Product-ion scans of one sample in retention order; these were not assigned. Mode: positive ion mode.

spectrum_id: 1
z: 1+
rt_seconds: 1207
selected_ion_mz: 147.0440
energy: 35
productMz: [105.106, 106.015, 119.111]
intensity: [1, 3, 100]

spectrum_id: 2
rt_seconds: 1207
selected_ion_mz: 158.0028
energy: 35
productMz: [107.012, 113.984, 117.033, 141.162]
intensity: [26, 1, 100, 3]

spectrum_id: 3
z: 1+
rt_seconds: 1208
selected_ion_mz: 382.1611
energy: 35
productMz: [278.263, 320.206, 321.223, 335.818, 337.009, 338.220, 339.244, 363.949]
intensity: [1, 18, 3, 4, 1, 100, 17, 1]

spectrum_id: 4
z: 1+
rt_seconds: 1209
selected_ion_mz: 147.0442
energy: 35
productMz: [91.190, 106.159, 119.096, 130.215]
intensity: [3, 2, 100, 2]

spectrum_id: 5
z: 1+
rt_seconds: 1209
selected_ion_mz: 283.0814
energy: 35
productMz: [147.090, 210.066, 211.217, 247.186, 264.234, 265.137, 267.142]
intensity: [100, 2, 4, 2, 2, 11, 2]

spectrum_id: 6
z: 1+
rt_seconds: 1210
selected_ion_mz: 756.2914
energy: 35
productMz: [261.163, 398.226, 454.322, 472.252, 480.262, 498.113, 519.224, 573.299, 589.307, 591.086, 607.218, 617.103, 635.190, 692.339, 710.216, 720.385, 728.226, 738.181]
intensity: [3, 4, 4, 9, 9, 3, 3, 2, 8, 4, 13, 42, 76, 2, 10, 14, 5, 100]

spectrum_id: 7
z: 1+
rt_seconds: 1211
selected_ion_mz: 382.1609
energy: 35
productMz: [320.193, 321.204, 335.800, 336.949, 338.269, 339.245, 362.899, 363.939]
intensity: [16, 3, 4, 2, 100, 14, 1, 2]

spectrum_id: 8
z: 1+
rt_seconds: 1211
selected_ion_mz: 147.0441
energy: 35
productMz: [119.098, 129.057, 130.088]
intensity: [100, 2, 3]

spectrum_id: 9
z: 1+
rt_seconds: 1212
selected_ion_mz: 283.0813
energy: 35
productMz: [134.124, 147.074, 170.153, 210.125, 211.197, 236.927, 247.300, 251.083, 264.223, 265.138, 267.081]
intensity: [14, 100, 2, 1, 4, 1, 3, 1, 3, 17, 3]

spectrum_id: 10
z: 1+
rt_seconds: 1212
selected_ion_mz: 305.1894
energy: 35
productMz: [198.149, 218.012, 246.029]
intensity: [100, 3, 76]

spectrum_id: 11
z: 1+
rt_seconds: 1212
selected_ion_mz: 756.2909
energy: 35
productMz: [398.172, 454.292, 472.203, 480.127, 497.955, 519.110, 573.275, 589.364, 591.154, 607.337, 617.136, 635.127, 693.249, 710.241, 720.255, 728.385, 737.568, 738.203]
intensity: [4, 4, 9, 8, 3, 5, 3, 7, 4, 11, 40, 71, 3, 11, 20, 3, 9, 100]

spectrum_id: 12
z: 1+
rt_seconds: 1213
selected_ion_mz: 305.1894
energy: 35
productMz: [198.119, 199.211, 217.938, 246.052, 247.051, 259.015, 262.738, 263.924, 286.005, 286.991]
intensity: [100, 12, 2, 64, 8, 1, 1, 1, 2, 1]

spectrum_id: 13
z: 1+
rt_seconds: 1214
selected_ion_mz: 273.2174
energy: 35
productMz: [115.006, 130.047, 149.148, 161.128, 174.181, 175.146, 185.974, 191.131, 199.225, 213.199, 216.995, 227.157, 228.775, 230.758, 232.020, 248.137, 255.048, 256.140]
intensity: [7, 7, 3, 3, 8, 3, 20, 2, 9, 2, 3, 16, 7, 6, 28, 2, 100, 5]

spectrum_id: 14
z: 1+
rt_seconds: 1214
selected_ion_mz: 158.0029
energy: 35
productMz: [107.017, 114.085, 117.003, 141.120]
intensity: [29, 1, 100, 4]

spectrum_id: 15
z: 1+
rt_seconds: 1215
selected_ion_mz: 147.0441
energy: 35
productMz: [91.099, 105.054, 106.073, 119.080, 129.121]
intensity: [3, 6, 10, 100, 7]

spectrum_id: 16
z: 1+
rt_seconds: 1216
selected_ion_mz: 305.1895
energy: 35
productMz: [198.154, 199.205, 218.025, 246.062, 247.033, 259.167, 262.727, 263.848, 286.220, 287.024]
intensity: [100, 10, 2, 67, 7, 1, 1, 2, 2, 2]

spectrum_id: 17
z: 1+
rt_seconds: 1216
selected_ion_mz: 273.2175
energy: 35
productMz: [99.030, 130.047, 132.037, 155.019, 175.210, 187.149, 213.134, 215.220, 217.205, 228.241, 231.290, 232.064, 241.241, 245.134, 249.803, 254.997, 256.089, 263.860]
intensity: [8, 6, 9, 6, 12, 5, 8, 15, 10, 10, 16, 42, 8, 11, 5, 100, 16, 31]

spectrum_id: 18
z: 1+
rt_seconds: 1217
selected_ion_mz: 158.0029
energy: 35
productMz: [107.124, 117.050, 140.043, 141.090]
intensity: [28, 100, 1, 2]

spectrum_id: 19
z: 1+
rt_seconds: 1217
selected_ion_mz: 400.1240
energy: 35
productMz: [152.056, 242.099, 316.909, 340.232, 363.137, 364.005, 376.399, 377.665, 381.470, 382.239, 391.237]
intensity: [100, 2, 3, 1, 1, 8, 1, 12, 4, 3, 3]

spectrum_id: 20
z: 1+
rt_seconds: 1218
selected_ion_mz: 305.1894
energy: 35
productMz: [198.162, 199.159, 218.094, 243.220, 246.025, 247.114, 259.115, 262.956, 263.968, 265.017, 269.233, 285.267, 286.216, 287.058, 288.112]
intensity: [100, 11, 2, 1, 65, 9, 2, 2, 3, 2, 1, 1, 3, 4, 1]

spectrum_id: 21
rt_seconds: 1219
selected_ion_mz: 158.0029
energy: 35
productMz: [107.111, 114.053, 117.012, 140.060, 141.141]
intensity: [28, 1, 100, 1, 3]

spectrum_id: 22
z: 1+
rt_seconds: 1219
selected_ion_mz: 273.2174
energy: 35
productMz: [85.094, 129.976, 161.125, 175.184, 186.190, 215.156, 226.995, 231.185, 232.124, 232.911, 241.125, 243.001, 249.844, 255.102, 256.113, 257.115, 262.230, 264.106]
intensity: [10, 10, 14, 9, 15, 12, 41, 18, 85, 6, 6, 6, 25, 100, 6, 11, 8, 14]

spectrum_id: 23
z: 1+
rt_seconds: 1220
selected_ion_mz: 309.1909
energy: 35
productMz: [111.111, 128.985, 147.075, 175.214, 180.144, 233.080, 240.086, 249.305, 251.159, 262.906, 267.217, 267.933, 273.087, 277.146, 281.218, 291.228, 292.870, 300.085]
intensity: [19, 20, 100, 8, 7, 6, 7, 6, 8, 8, 16, 72, 5, 6, 6, 56, 6, 13]

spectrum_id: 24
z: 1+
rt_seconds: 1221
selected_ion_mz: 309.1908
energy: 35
productMz: [111.140, 117.114, 129.106, 147.065, 175.107, 198.246, 248.183, 262.791, 265.911, 266.966, 267.887, 277.006, 278.946, 281.047, 282.121, 290.239, 291.116, 292.126]
intensity: [14, 1, 25, 100, 2, 2, 1, 2, 2, 9, 5, 1, 1, 2, 5, 4, 11, 3]

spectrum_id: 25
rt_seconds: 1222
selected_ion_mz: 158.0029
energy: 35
productMz: [107.027, 114.094, 117.003, 141.138]
intensity: [29, 1, 100, 1]

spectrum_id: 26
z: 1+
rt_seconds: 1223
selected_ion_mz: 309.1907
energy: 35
productMz: [111.130, 114.061, 129.094, 147.125, 174.952, 244.991, 251.156, 262.785, 267.037, 267.861, 269.023, 273.230, 282.216, 290.285, 291.126, 292.249, 298.764, 299.721]
intensity: [14, 2, 26, 100, 2, 2, 2, 2, 6, 5, 2, 3, 5, 6, 9, 2, 2, 2]

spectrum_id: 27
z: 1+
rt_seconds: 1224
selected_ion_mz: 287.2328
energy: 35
productMz: [130.163, 132.120, 182.137, 186.164, 200.148, 210.053, 228.176, 241.206, 269.151]
intensity: [23, 34, 53, 1, 100, 1, 13, 25, 5]

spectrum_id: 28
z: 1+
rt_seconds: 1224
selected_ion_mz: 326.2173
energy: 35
productMz: [146.947, 163.073, 183.205, 200.137, 210.088, 266.264, 280.088, 281.256, 282.193, 284.229, 284.993, 294.065, 295.249, 297.121, 307.252, 308.136, 308.888, 317.126]
intensity: [15, 2, 2, 2, 3, 8, 4, 8, 4, 7, 16, 2, 2, 3, 17, 37, 100, 19]

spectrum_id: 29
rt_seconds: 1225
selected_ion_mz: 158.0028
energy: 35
productMz: [107.035, 117.040, 141.137]
intensity: [28, 100, 1]

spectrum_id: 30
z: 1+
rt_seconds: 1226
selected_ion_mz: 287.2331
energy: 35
productMz: [112.110, 132.139, 182.160, 200.162, 210.150, 228.141, 229.179, 241.252, 246.042, 267.910, 269.138, 270.313]
intensity: [1, 36, 50, 100, 2, 13, 1, 24, 1, 2, 5, 1]

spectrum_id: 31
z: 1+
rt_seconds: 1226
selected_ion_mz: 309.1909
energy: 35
productMz: [110.971, 129.070, 147.071, 161.091, 175.016, 193.197, 196.978, 233.019, 250.223, 263.080, 266.757, 267.990, 277.691, 281.062, 291.173, 292.090, 295.825, 300.131]
intensity: [8, 14, 100, 3, 22, 17, 6, 7, 6, 14, 4, 44, 11, 13, 89, 4, 3, 8]

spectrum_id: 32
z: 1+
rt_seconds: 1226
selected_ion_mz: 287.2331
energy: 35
productMz: [112.152, 130.137, 132.125, 182.159, 200.189, 201.176, 210.060, 228.144, 229.195, 241.261, 242.240]
intensity: [2, 24, 36, 52, 100, 17, 2, 11, 2, 21, 6]

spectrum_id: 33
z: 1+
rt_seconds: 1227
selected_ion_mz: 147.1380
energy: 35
productMz: [77.073, 78.906, 95.110, 101.141, 103.128, 106.095, 124.114, 126.920, 128.966, 130.147, 136.952, 137.881, 139.178, 141.925]
intensity: [28, 7, 1, 8, 12, 42, 11, 13, 100, 73, 4, 10, 4, 2]

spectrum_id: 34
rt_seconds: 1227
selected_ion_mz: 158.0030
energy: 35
productMz: [107.122, 117.067]
intensity: [28, 100]

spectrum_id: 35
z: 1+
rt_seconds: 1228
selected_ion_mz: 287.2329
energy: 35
productMz: [130.139, 132.157, 182.141, 183.214, 200.167, 228.085, 229.154, 241.231, 242.271, 246.960, 269.119]
intensity: [24, 36, 57, 5, 100, 13, 2, 24, 6, 1, 3]

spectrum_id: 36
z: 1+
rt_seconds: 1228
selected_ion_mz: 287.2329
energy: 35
productMz: [97.091, 130.087, 182.181, 200.147, 210.043, 228.155, 229.172, 241.240]
intensity: [2, 22, 50, 100, 2, 13, 4, 21]

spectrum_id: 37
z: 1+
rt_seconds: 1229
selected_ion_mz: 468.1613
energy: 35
productMz: [162.142, 320.316, 338.268, 362.196, 380.300, 382.144, 406.162, 424.207, 450.081]
intensity: [1, 2, 2, 5, 47, 5, 8, 100, 2]

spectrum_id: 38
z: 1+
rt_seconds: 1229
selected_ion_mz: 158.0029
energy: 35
productMz: [107.123, 117.024]
intensity: [28, 100]

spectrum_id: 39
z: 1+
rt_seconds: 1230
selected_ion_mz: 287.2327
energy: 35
productMz: [97.101, 130.114, 132.165, 133.125, 182.112, 183.138, 200.117, 201.258, 210.074, 228.169, 229.178, 241.246, 269.198]
intensity: [2, 19, 31, 3, 51, 5, 100, 10, 1, 12, 2, 28, 4]

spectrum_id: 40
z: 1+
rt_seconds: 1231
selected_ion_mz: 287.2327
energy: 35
productMz: [130.139, 132.129, 182.146, 183.190, 200.183, 210.026, 228.075, 229.204, 241.263, 242.297]
intensity: [22, 34, 53, 13, 100, 2, 12, 4, 26, 8]

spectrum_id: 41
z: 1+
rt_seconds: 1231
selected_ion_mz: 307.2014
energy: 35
productMz: [91.012, 120.147, 128.136, 143.180, 144.937, 146.144, 164.188, 166.150, 192.113, 202.083, 220.053, 230.086, 248.089, 261.199, 265.802, 271.091, 289.074, 290.016]
intensity: [2, 100, 3, 11, 8, 72, 9, 66, 64, 14, 72, 2, 5, 24, 18, 2, 7, 2]

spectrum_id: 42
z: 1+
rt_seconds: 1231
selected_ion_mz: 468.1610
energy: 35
productMz: [320.131, 362.191, 380.305, 382.182, 406.162, 424.221, 450.085]
intensity: [1, 5, 49, 4, 11, 100, 2]

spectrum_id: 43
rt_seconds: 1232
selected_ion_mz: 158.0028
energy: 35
productMz: [107.052, 114.140, 117.032, 140.157]
intensity: [30, 1, 100, 1]

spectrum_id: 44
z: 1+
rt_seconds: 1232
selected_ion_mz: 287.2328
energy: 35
productMz: [97.034, 130.113, 132.056, 133.169, 182.146, 183.232, 200.159, 201.203, 228.286, 229.200, 241.259, 268.304, 269.133]
intensity: [2, 23, 32, 1, 54, 8, 100, 14, 12, 2, 31, 1, 7]

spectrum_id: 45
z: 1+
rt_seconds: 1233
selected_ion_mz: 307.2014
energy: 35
productMz: [120.128, 126.963, 128.133, 145.016, 146.118, 148.129, 149.068, 156.031, 164.170, 166.174, 192.169, 202.148, 206.132, 220.053, 248.123, 261.212, 265.815, 288.816]
intensity: [100, 2, 3, 5, 72, 2, 1, 2, 9, 67, 66, 13, 6, 76, 6, 23, 9, 3]

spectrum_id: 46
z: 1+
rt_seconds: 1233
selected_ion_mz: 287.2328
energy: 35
productMz: [132.150, 182.169, 200.194, 201.179, 209.954, 228.124, 229.284, 241.262, 242.290, 246.960]
intensity: [36, 56, 100, 40, 2, 11, 2, 32, 17, 2]

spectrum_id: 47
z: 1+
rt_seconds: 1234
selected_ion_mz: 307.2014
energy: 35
productMz: [120.113, 128.109, 146.083, 164.132, 179.227, 192.057, 193.154, 202.168, 203.254, 220.103, 221.183, 245.010, 248.200, 261.243, 262.264, 267.121, 290.203, 291.236]
intensity: [100, 4, 71, 11, 4, 56, 38, 9, 11, 65, 70, 4, 5, 23, 28, 9, 16, 4]

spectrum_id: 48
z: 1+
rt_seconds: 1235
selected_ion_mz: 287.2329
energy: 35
productMz: [112.048, 113.144, 130.172, 132.098, 182.159, 200.152, 201.206, 228.092, 231.153, 241.247, 246.250, 247.057, 250.840, 268.332, 269.094, 270.208]
intensity: [3, 1, 19, 38, 54, 100, 9, 14, 3, 36, 1, 1, 2, 3, 11, 2]

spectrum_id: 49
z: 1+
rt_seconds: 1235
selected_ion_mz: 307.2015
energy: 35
productMz: [120.146, 128.088, 143.139, 145.046, 146.145, 164.196, 166.187, 192.084, 202.162, 206.218, 220.107, 230.176, 248.125, 261.148, 262.183, 265.788, 283.356, 288.983]
intensity: [100, 4, 11, 5, 82, 11, 77, 76, 17, 6, 74, 2, 5, 30, 2, 13, 2, 5]

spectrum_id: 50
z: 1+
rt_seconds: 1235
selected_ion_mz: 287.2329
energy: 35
productMz: [131.154, 132.162, 182.184, 183.182, 186.139, 200.154, 201.259, 211.260, 225.096, 228.150, 232.155, 239.076, 243.188, 246.746, 256.824, 264.827, 269.960, 271.139]
intensity: [12, 44, 66, 46, 1, 100, 97, 2, 5, 16, 2, 1, 3, 9, 5, 3, 11, 5]

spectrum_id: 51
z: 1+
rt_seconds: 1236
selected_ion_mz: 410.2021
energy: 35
productMz: [230.815, 248.997, 251.109, 288.954, 318.672, 338.884, 346.419, 348.846, 351.271, 356.852, 374.104, 374.907, 391.033, 392.067, 392.801, 394.443, 396.278, 401.208]
intensity: [5, 18, 3, 4, 2, 5, 3, 5, 3, 22, 9, 95, 4, 55, 100, 3, 3, 31]

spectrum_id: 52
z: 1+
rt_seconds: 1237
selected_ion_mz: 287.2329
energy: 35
productMz: [113.136, 130.158, 182.192, 183.165, 188.133, 200.176, 227.144, 228.239, 231.163, 241.297, 242.209, 243.227, 244.910, 245.997, 250.938, 269.117, 270.058, 276.834]
intensity: [2, 20, 55, 9, 4, 100, 3, 12, 6, 40, 10, 2, 3, 3, 2, 32, 2, 3]

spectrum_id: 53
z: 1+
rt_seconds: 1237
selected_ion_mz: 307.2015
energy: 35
productMz: [120.107, 128.146, 143.140, 144.985, 146.104, 153.195, 164.139, 166.090, 192.155, 202.205, 206.167, 220.065, 244.249, 248.161, 261.194, 262.233, 265.913, 288.923]
intensity: [100, 3, 13, 9, 79, 3, 11, 75, 79, 19, 3, 91, 3, 6, 26, 3, 34, 11]

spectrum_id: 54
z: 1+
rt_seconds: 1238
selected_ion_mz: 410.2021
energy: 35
productMz: [144.980, 248.926, 281.117, 281.922, 338.994, 344.424, 347.898, 357.011, 366.076, 369.385, 375.115, 378.288, 386.983, 391.141, 391.964, 392.790, 396.002, 401.341]
intensity: [3, 13, 4, 2, 15, 2, 4, 17, 4, 2, 42, 2, 3, 9, 23, 100, 3, 5]

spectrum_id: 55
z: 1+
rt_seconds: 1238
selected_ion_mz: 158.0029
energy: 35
productMz: [107.034, 113.977, 117.001]
intensity: [26, 1, 100]

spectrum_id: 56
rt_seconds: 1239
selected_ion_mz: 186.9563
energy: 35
productMz: [88.059, 97.066, 109.141, 115.005, 125.044, 129.051, 135.977, 140.918, 142.170, 142.992, 145.965, 163.955, 169.107]
intensity: [4, 16, 1, 30, 26, 10, 1, 2, 3, 23, 100, 9, 3]

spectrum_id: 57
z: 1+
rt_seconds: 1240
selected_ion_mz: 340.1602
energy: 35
productMz: [105.143, 127.076, 230.987, 248.838, 265.948, 280.239, 287.009, 295.193, 304.151, 304.904, 305.882, 321.097, 322.204, 323.076]
intensity: [4, 4, 30, 16, 2, 4, 18, 1, 16, 100, 3, 5, 3, 1]

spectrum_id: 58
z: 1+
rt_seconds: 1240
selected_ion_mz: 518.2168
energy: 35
productMz: [162.119, 175.093, 179.092, 193.118, 211.077, 286.108, 308.063, 389.104, 443.337, 500.163]
intensity: [6, 1, 19, 4, 1, 5, 16, 100, 4, 2]

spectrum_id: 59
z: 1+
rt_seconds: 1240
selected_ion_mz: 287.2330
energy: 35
productMz: [130.073, 175.194, 177.187, 182.107, 183.023, 187.943, 200.163, 227.093, 228.169, 231.159, 241.210, 243.108, 245.898, 251.179, 254.948, 259.097, 269.154, 270.163]
intensity: [19, 3, 3, 53, 5, 3, 100, 3, 11, 7, 43, 4, 2, 3, 2, 5, 91, 3]

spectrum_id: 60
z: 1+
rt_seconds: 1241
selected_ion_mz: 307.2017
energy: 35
productMz: [120.149, 128.067, 143.162, 146.131, 153.124, 163.988, 166.133, 185.150, 192.095, 201.226, 202.160, 203.083, 220.197, 261.125, 262.158, 265.852, 271.265, 289.048]
intensity: [92, 5, 13, 65, 14, 12, 60, 4, 64, 5, 19, 7, 79, 28, 7, 100, 12, 23]

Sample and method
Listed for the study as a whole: Physcomitrium patens, blank sample
MS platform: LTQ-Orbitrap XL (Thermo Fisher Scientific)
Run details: strain: Gransden; treatment: control; organism: Physcomitrium patens
Data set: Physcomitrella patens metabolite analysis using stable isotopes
